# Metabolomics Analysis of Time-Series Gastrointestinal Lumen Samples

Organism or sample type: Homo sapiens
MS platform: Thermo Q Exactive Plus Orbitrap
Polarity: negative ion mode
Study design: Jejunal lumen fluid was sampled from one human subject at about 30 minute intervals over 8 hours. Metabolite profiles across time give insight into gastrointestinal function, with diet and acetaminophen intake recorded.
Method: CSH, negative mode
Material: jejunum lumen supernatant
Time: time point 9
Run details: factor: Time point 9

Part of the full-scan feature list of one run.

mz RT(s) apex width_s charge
169.887 422 4.8e5 3 -
368.246 422 4.6e5 12 -
507.513 422 4.2e5 8 1
331.266 422 3.9e5 15 -
619.460 422 2.9e5 9 -
169.892 422 2.7e5 3 -
256.235 422 2.6e5 11 -
170.138 422 2.2e5 3 -
709.541 422 2.0e5 3 -
415.305 422 1.8e5 4 -
705.551 422 1.7e5 3 -
778.593 422 1.4e5 3 -
170.143 422 1.2e5 4 -
753.547 422 9.1e4 3 -
394.286 422 9.1e4 6 -
126.091 422 7.7e4 14 -
433.334 423 7.1e5 8 1
143.106 423 3.5e5 42 -
269.088 423 1.5e5 5 -
417.321 423 8.8e4 6 -
405.303 423 8.5e4 10 -
374.894 423 7.9e4 9 -
159.101 423 7.7e4 5 -
298.129 423 3.7e5 8 -
230.048 423 3.1e5 6 -
381.008 423 1.4e5 3 -
173.117 423 1.3e5 3 -
302.088 423 8.6e4 3 -
344.134 423 4.4e5 7 -
577.413 423 4.2e5 8 1
393.283 423 3.7e5 11 -
683.528 423 2.9e5 4 -
311.168 423 2.4e5 8 -
819.638 423 2.4e5 7 -
777.590 423 2.2e5 3 -
820.639 423 2.0e5 4 -
256.082 423 1.8e5 5 -
344.978 423 1.7e5 3 -
286.111 423 1.5e5 3 -
404.896 423 1.5e5 8 -
620.462 423 1.5e5 6 -
629.546 423 1.4e5 2 -
493.358 423 1.3e5 3 -
166.384 423 1.2e5 3 -
163.877 423 8.9e4 4 -
300.125 423 8.9e4 8 -
341.126 423 7.8e4 9 -
508.373 423 7.4e4 3 -
316.103 424 2.6e5 6 -
382.914 424 1.4e5 7 -
142.040 424 1.2e5 3 -
212.931 424 7.5e4 3 -
652.587 425 2.9e5 4 -
628.542 425 2.7e5 5 -
393.295 425 2.5e5 6 -
325.183 425 2.2e5 9 -
370.242 425 2.1e5 3 -
284.267 425 1.8e5 6 -
379.267 425 1.7e5 6 -
196.024 425 1.7e5 2 -
226.090 425 1.6e5 9 -
383.174 425 1.4e5 9 -
437.435 425 1.4e5 3 -
288.030 425 8.0e4 12 -
157.085 425 1.4e5 3 -
234.920 426 2.3e5 12 -
286.911 427 3.7e5 14 -
297.997 427 1.8e5 3 -
213.135 427 1.7e5 5 -
394.261 427 1.3e5 3 -
288.908 427 1.8e5 8 -
220.019 427 1.5e5 4 -
199.169 427 1.3e5 2 -
114.935 427 1.1e5 4 -
292.891 428 1.9e5 11 -
279.232 428 1.3e5 6 -
138.018 428 1.1e5 6 -
215.081 428 1.1e5 7 -
176.948 428 2.3e5 22 -
213.022 429 1.4e5 8 -
212.927 431 2.7e5 2 -
141.013 431 2.2e5 3 -
304.208 431 1.1e5 4 -
212.100 431 2.0e5 12 -
215.081 431 8.7e4 5 -
812.660 431 2.3e5 4 1
115.919 431 1.3e5 3 -
848.637 432 4.4e5 4 1
872.682 432 3.2e5 4 1
215.067 432 7.9e4 6 -
137.026 432 1.5e5 4 -
146.023 433 1.1e5 3 -
137.026 434 1.2e5 1 -
412.916 434 8.7e4 3 -
227.201 434 1.3e5 4 -
447.217 434 1.2e5 3 -
211.225 435 2.5e5 3 -
844.687 435 2.1e5 5 -
226.090 435 1.3e5 3 -
881.668 435 1.2e5 3 -
486.899 435 9.6e4 8 -
212.096 436 2.4e5 3 -
880.663 437 1.8e5 3 -
845.690 437 1.2e5 4 -
215.081 437 1.1e5 6 -
210.930 437 2.8e5 28 -
904.708 437 1.1e5 4 -
233.923 438 1.5e5 2 -
382.914 438 1.2e5 2 -
212.103 438 1.2e5 2 -
643.506 438 1.0e5 4 -
213.019 439 1.6e5 8 -
651.604 439 1.5e5 2 -
135.034 439 2.7e5 11 -
667.550 439 1.6e5 4 -
212.043 439 1.1e5 3 -
215.081 439 8.7e4 3 -
212.110 440 1.1e5 1 -
627.559 440 2.3e5 5 -
213.132 440 1.4e5 8 -
156.942 440 1.4e5 2 -
305.058 440 1.1e5 4 -
763.602 440 1.1e5 5 1
262.926 440 1.1e5 2 -
292.945 440 1.0e5 4 -
288.908 441 1.8e5 7 -
213.089 442 1.7e5 7 -
215.081 442 1.3e5 1 -
142.040 442 9.9e4 2 -
171.138 443 2.2e5 10 -
344.929 443 1.6e5 2 -
213.135 443 1.5e5 3 -
215.081 443 1.0e5 4 -
316.103 444 1.5e5 2 -
869.557 444 1.3e5 4 -
870.560 444 1.2e5 3 -
391.276 444 7.9e4 2 -
445.220 444 2.4e5 8 -
287.994 444 1.1e5 3 -
135.034 445 3.0e5 8 -
642.558 445 1.8e5 5 1
577.413 445 1.4e5 5 -
409.243 445 1.1e5 3 -
297.152 445 9.8e4 4 -
508.348 445 1.2e5 2 -
494.920 446 1.0e5 3 -
292.945 446 1.0e5 10 -
137.026 446 1.6e5 3 -
176.982 446 9.8e4 4 -
212.927 447 3.2e5 4 -
451.451 447 2.1e5 2 -
212.048 447 1.6e5 3 -
213.022 448 1.4e5 10 -
194.987 448 1.0e5 9 -
212.044 448 1.3e5 11 -
218.963 450 9.7e4 7 -
826.676 451 2.8e5 5 1
887.701 451 2.0e5 4 1
213.089 451 1.5e5 3 -
213.132 451 1.5e5 6 -
135.034 452 2.6e5 16 -
862.653 452 3.7e5 5 1
886.697 452 2.8e5 5 -
404.896 452 1.5e5 3 -
137.026 453 1.3e5 7 -
212.096 453 2.6e5 16 -
631.506 454 1.3e5 2 -
557.493 454 1.2e5 2 -
215.081 454 1.1e5 4 -
655.551 454 1.8e5 5 -
140.985 455 1.4e5 4 -
345.014 455 1.0e5 1 -
188.970 455 7.6e4 8 -
211.225 455 3.2e5 1 -
212.927 455 3.2e5 9 -
156.980 456 1.3e5 4 -
227.201 456 1.2e5 5 -
215.081 457 1.0e5 6 -
212.047 457 2.1e5 3 -
705.551 457 1.0e5 7 -
657.522 458 2.9e5 4 1
667.551 458 1.3e5 3 -
681.566 458 5.9e5 4 1
212.099 458 2.7e5 3 -
139.005 458 4.5e5 14 -
146.023 459 1.1e5 3 -
707.582 459 2.4e5 4 -
415.306 459 1.2e5 11 -
137.026 459 1.7e5 4 -
445.352 460 1.1e5 2 -
708.585 460 1.1e5 3 -
508.935 460 9.7e4 10 -
316.103 460 1.7e5 2 -
336.909 460 1.3e5 2 -
129.091 460 1.1e5 4 -
316.984 460 9.3e4 7 -
381.008 461 1.7e5 3 -
418.912 461 1.1e5 6 -
819.637 461 1.1e5 3 -
215.081 461 1.0e5 3 -
